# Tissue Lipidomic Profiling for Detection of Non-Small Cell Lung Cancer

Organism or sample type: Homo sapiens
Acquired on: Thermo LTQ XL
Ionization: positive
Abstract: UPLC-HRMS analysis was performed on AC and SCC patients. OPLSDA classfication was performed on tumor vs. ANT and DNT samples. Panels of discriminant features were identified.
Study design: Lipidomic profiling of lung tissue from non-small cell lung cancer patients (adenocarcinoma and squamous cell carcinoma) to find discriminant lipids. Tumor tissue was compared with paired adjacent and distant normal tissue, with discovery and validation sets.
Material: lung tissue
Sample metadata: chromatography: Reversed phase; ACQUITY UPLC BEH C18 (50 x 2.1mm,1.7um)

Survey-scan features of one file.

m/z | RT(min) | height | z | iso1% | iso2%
353.3520 | 3.17 | 7.9e5 | - | - | -
468.5134 | 3.17 | 6.7e5 | - | - | -
414.2598 | 3.17 | 6.4e5 | - | - | -
184.1695 | 3.17 | 4.8e5 | - | - | -
144.0806 | 3.17 | 4.6e5 | - | - | -
756.5531 | 3.19 | 7.4e6 | 1 | 45 | -
580.4335 | 3.19 | 2.6e6 | 1 | 27 | -
303.3042 | 3.19 | 1.5e6 | - | - | -
859.6523 | 3.19 | 1.2e6 | - | - | -
608.4088 | 3.19 | 1.0e6 | - | - | -
268.2633 | 3.19 | 9.2e5 | - | - | -
355.3682 | 3.19 | 8.7e5 | - | - | -
226.2163 | 3.19 | 8.5e5 | - | - | -
422.2925 | 3.19 | 7.3e5 | - | - | -
372.3833 | 3.19 | 5.6e5 | - | - | -
334.2948 | 3.19 | 5.5e5 | - | - | -
343.2953 | 3.19 | 5.0e5 | - | - | -
528.4983 | 3.21 | 3.4e6 | 1 | 39 | -
1082.7017 | 3.21 | 3.3e6 | 1 | 73 | -
697.6572 | 3.21 | 9.2e5 | - | - | -
319.3035 | 3.21 | 6.5e5 | - | - | -
142.1226 | 3.21 | 5.1e5 | - | - | -
466.3285 | 3.21 | 5.0e5 | - | - | -
950.6331 | 3.21 | 4.7e5 | - | - | -
229.2273 | 3.21 | 4.6e5 | - | - | -
597.5129 | 3.21 | 4.5e5 | - | - | -
583.4089 | 3.25 | 3.4e6 | 1 | 29 | -
886.5156 | 3.25 | 1.0e6 | 1 | 55 | -
620.6162 | 3.25 | 9.4e5 | - | - | -
338.1735 | 3.25 | 9.0e5 | - | - | -
888.5607 | 3.25 | 6.8e5 | - | - | -
378.3343 | 3.25 | 6.7e5 | - | - | -
296.2945 | 3.25 | 6.7e5 | - | - | -
599.3815 | 3.25 | 5.5e5 | - | - | -
494.3601 | 3.25 | 4.9e5 | - | - | -
146.0811 | 3.25 | 4.4e5 | - | - | -
798.5262 | 3.27 | 5.2e6 | 1 | 57 | -
834.5266 | 3.27 | 1.1e6 | 1 | 47 | -
484.4154 | 3.27 | 1.1e6 | - | - | -
552.4831 | 3.27 | 1.0e6 | - | - | -
212.2008 | 3.27 | 7.7e5 | - | - | -
698.4751 | 3.27 | 7.0e5 | - | - | -
624.4464 | 3.27 | 6.4e5 | - | - | -
777.5446 | 3.27 | 5.6e5 | - | - | -
808.5466 | 3.27 | 5.2e5 | - | - | -
368.3522 | 3.27 | 5.2e5 | - | - | -
339.3729 | 3.27 | 5.1e5 | - | - | -
378.2217 | 3.27 | 5.0e5 | - | - | -
1110.7234 | 3.27 | 4.5e5 | - | - | -
604.5298 | 3.29 | 6.0e5 | - | - | -
688.1603 | 3.29 | 5.9e5 | - | - | -
737.4937 | 3.29 | 5.6e5 | - | - | -
649.4599 | 3.29 | 5.3e5 | - | - | -
474.3938 | 3.29 | 4.5e5 | - | - | -
452.3215 | 3.31 | 5.9e6 | - | - | -
508.4569 | 3.31 | 9.3e5 | - | - | -
616.4682 | 3.31 | 7.7e5 | - | - | -
867.5924 | 3.31 | 7.6e5 | - | - | -
824.5418 | 3.31 | 6.1e5 | - | - | -
817.5003 | 3.31 | 5.9e5 | - | - | -
419.3151 | 3.31 | 5.2e5 | - | - | -
484.4358 | 3.31 | 4.4e5 | - | - | -
636.4578 | 3.33 | 1.5e6 | 1 | 47 | -
532.4108 | 3.33 | 1.2e6 | 1 | 37 | -
672.4576 | 3.33 | 4.9e5 | - | - | -
538.3864 | 3.34 | 7.3e6 | 1 | 29 | 5
736.4892 | 3.34 | 1.0e6 | - | - | -
447.3465 | 3.34 | 7.3e5 | - | - | -
398.2324 | 3.34 | 7.1e5 | - | - | -
678.4440 | 3.34 | 5.2e5 | - | - | -
1096.6792 | 3.34 | 5.2e5 | - | - | -
744.5586 | 3.34 | 5.2e5 | - | - | -
304.2997 | 3.34 | 5.0e5 | - | - | -
742.5409 | 3.34 | 4.9e5 | - | - | -
673.4890 | 3.36 | 6.0e6 | 1 | 37 | 11
564.4040 | 3.36 | 1.7e6 | 1 | 40 | -
765.5503 | 3.36 | 1.3e6 | - | - | -
550.3923 | 3.36 | 1.3e6 | 1 | 46 | -
773.5160 | 3.36 | 8.8e5 | - | - | -
793.5374 | 3.36 | 7.0e5 | - | - | -
294.2426 | 3.36 | 6.4e5 | - | - | -
632.4637 | 3.36 | 5.4e5 | - | - | -
858.5841 | 3.38 | 4.5e6 | 1 | 54 | -
748.5113 | 3.38 | 1.5e6 | 1 | 52 | -
359.2580 | 3.38 | 7.0e5 | - | - | -
165.0910 | 3.38 | 6.5e5 | - | - | -
498.4513 | 3.38 | 6.4e5 | - | - | -
364.3571 | 3.38 | 6.0e5 | - | - | -
360.3621 | 3.38 | 5.6e5 | - | - | -
760.5109 | 3.38 | 5.5e5 | - | - | -
730.5011 | 3.40 | 3.5e6 | 1 | 44 | -
875.5826 | 3.40 | 3.1e6 | - | - | -
841.6415 | 3.40 | 2.5e6 | 1 | 46 | -
843.6557 | 3.40 | 1.4e6 | - | - | -
464.4311 | 3.40 | 8.5e5 | - | - | -
1124.7075 | 3.40 | 5.5e5 | - | - | -
884.5429 | 3.44 | 5.6e6 | 1 | 58 | -
510.4879 | 3.44 | 2.3e6 | 1 | 36 | -
849.5811 | 3.44 | 1.3e6 | - | - | -
867.5158 | 3.44 | 1.2e6 | 1 | 56 | -
